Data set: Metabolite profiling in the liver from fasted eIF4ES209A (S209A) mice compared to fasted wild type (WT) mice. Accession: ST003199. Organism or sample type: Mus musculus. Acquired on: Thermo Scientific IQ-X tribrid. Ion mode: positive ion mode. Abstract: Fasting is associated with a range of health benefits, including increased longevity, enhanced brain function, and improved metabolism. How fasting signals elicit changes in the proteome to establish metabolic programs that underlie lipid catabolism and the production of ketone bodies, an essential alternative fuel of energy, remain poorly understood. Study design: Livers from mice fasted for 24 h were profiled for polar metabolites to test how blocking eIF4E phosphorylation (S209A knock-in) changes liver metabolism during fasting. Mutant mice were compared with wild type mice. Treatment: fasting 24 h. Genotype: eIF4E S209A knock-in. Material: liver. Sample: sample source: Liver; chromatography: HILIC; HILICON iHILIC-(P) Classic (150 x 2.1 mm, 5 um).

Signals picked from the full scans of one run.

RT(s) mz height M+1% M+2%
480 245.114 8.7e5 13 -
480 90.055 8.5e5 - -
482 162.076 3.2e7 6 1
482 144.066 4.4e6 6 -
482 216.063 4.0e6 5 1
482 118.061 3.0e6 3 -
482 116.071 1.9e6 6 -
482 98.060 9.4e5 6 -
482 198.053 5.9e5 6 -
483 184.073 7.6e7 6 1
483 768.123 2.8e6 27 9
485 367.140 3.6e6 11 2
485 143.118 1.7e6 8 -
485 126.091 7.0e5 8 -
486 395.162 5.5e5 12 -
489 202.071 2.6e6 8 -
489 206.056 7.0e5 5 -
491 425.045 6.8e5 16 -
491 184.062 5.0e5 - -
492 176.103 9.0e6 6 1
492 159.077 3.9e6 6 -
494 126.022 1.3e6 - -
495 173.021 5.1e6 3 1
495 98.984 1.6e6 - -
495 457.169 5.9e5 20 8
497 205.082 5.9e6 7 1
497 231.098 1.9e6 9 -
497 335.064 1.4e6 12 2
498 333.141 4.0e6 12 2
498 176.067 9.0e5 5 -
500 97.028 8.8e5 5 -
501 325.044 4.3e6 9 2
501 249.064 6.4e5 9 -
503 489.115 6.2e6 15 3
503 102.055 9.0e5 4 -
505 164.074 1.5e6 6 4
506 175.083 2.8e6 5 -
509 204.087 3.4e6 8 1
509 608.090 1.9e6 19 6
509 186.076 1.7e6 8 -
509 354.140 1.0e6 15 3
509 138.055 8.9e5 6 -
512 353.113 1.7e6 12 4
512 212.044 1.5e6 4 2
512 144.982 8.9e5 4 -
514 132.077 2.1e6 4 -
514 171.113 1.3e6 - -
514 277.140 6.8e5 12 -
514 114.066 6.1e5 4 -
516 300.085 5.2e6 9 2
516 202.108 1.4e6 9 -
519 74.096 1.3e6 4 -
520 349.055 1.7e6 10 2
520 218.066 1.1e6 8 -
520 137.046 1.1e6 5 -
520 200.056 5.8e5 8 -
522 142.027 4.3e6 2 1
523 428.038 7.1e6 11 2
525 664.173 1.7e6 27 11
534 162.113 8.0e5 6 -
544 447.068 2.5e6 11 4
544 233.150 2.4e6 10 -
544 324.060 2.2e6 10 -
544 100.112 1.1e6 6 -
544 122.081 9.8e5 3 -
544 276.156 8.2e5 13 -
544 338.145 5.7e5 19 -
544 389.133 5.1e5 14 -
544 112.051 4.8e5 - -
548 219.005 6.4e5 - -
548 631.150 5.5e5 - -
548 237.016 4.9e5 - -
550 104.105 2.8e6 - -
550 255.101 6.8e5 - -
553 104.107 4.8e8 0 -
553 105.110 3.1e7 3 -
554 104.110 8.1e6 2 18
554 405.010 5.7e6 9 3
554 584.089 2.1e6 17 -
554 422.036 7.2e5 - -
556 105.114 7.8e5 - -
558 104.113 1.2e6 14 -
559 104.107 2.5e8 8 -
562 364.066 8.8e6 9 2
562 727.123 1.0e6 21 8
564 152.057 7.1e5 12 -
570 104.107 2.3e7 - -
570 265.112 2.3e6 13 5
573 327.597 6.7e5 24 -
573 654.186 5.7e5 27 11
575 508.004 9.8e5 13 4
575 311.102 4.8e5 11 -
576 136.062 2.1e6 5 -
581 242.642 3.5e6 22 -
584 744.084 2.5e6 25 6
589 654.062 1.3e6 20 4
590 194.085 4.8e5 - -
594 212.095 1.4e7 7 4
594 247.167 1.1e6 - -
594 667.084 5.1e5 22 -
600 613.160 1.6e7 25 11
600 307.084 1.2e6 25 -
601 171.113 1.7e6 8 -
601 226.180 5.8e5 13 -
604 175.144 9.2e5 9 -
606 206.152 1.9e6 21 -
609 104.071 1.7e6 5 -
611 375.225 4.8e5 17 -
620 203.151 1.2e7 8 -
620 160.076 2.1e6 10 -
620 177.102 6.9e5 10 -
620 444.033 4.9e5 11 -
627 301.153 5.4e5 10 -
639 157.170 5.8e5 10 -
641 137.071 2.5e6 7 -
642 151.626 1.4e6 13 -
650 189.160 1.3e7 10 -
653 298.188 1.2e6 12 -
657 369.251 5.7e5 17 -
660 357.251 1.6e6 17 2
660 179.129 7.5e5 17 -
665 191.139 1.6e6 8 -
666 133.097 5.9e6 5 -
666 116.071 3.8e6 5 -
666 115.087 1.5e6 4 -
671 123.055 3.9e6 6 -
672 255.098 4.0e6 12 1
672 714.728 5.2e5 - -
674 189.135 4.9e5 7 -
679 714.645 5.0e5 - -
682 161.129 2.9e6 7 -
704 246.181 2.9e7 12 1
704 120.102 2.4e6 - -
720 358.201 1.2e6 15 4
721 147.113 1.9e7 7 -
721 130.086 7.4e6 6 -
721 84.081 4.0e6 5 -
721 102.091 1.2e6 5 -
721 99.092 6.8e5 5 -
721 128.071 5.3e5 6 8
725 84.081 4.1e6 5 -
732 84.081 1.3e6 - -
737 144.982 1.2e6 4 44
755 234.077 7.7e5 - -
766 257.933 3.2e6 - -
785 122.081 1.1e6 - -
797 234.077 6.3e5 - -
800 250.051 6.8e5 7 9
807 90.091 4.9e5 - -
810 84.911 2.5e6 - -
811 86.909 1.4e6 - -
813 84.911 3.1e6 - -
821 160.902 9.1e6 1 16
821 176.876 5.2e6 1 22
821 94.930 4.2e6 - -
822 298.814 1.1e6 2 27
822 96.928 7.7e5 - -
824 200.894 2.6e6 1 14
824 282.840 2.0e6 2 20
824 216.868 1.8e6 1 19
824 78.956 1.6e6 - -
824 322.833 9.9e5 2 19
824 338.807 7.0e5 2 27
825 144.928 7.6e6 1 7
825 94.930 4.3e6 - -
825 128.954 2.4e6 1 1
825 266.866 1.7e6 2 13
825 184.920 1.4e6 1 7
825 306.859 7.1e5 2 14
825 250.892 7.1e5 2 6
829 78.956 1.2e6 - -
843 144.982 8.5e5 5 44
856 158.165 1.2e6 8 -
862 247.167 7.0e5 - -
873 123.055 1.4e6 - -
874 250.051 7.4e5 - -
896 268.104 5.7e5 - -
898 136.062 7.9e5 - -
904 136.062 7.5e5 - -
914 104.071 1.1e6 - -
920 90.091 5.6e5 - -
961 171.149 8.4e5 - -
961 90.091 5.6e5 - -
1013 122.081 1.2e6 - -
1041 90.091 5.6e5 - -
1071 234.077 1.3e6 - -
1071 171.113 1.3e6 9 -
1071 213.099 7.7e5 11 2
1077 212.095 1.1e7 - -
1077 194.085 5.3e5 9 -
1077 214.091 5.0e5 - -
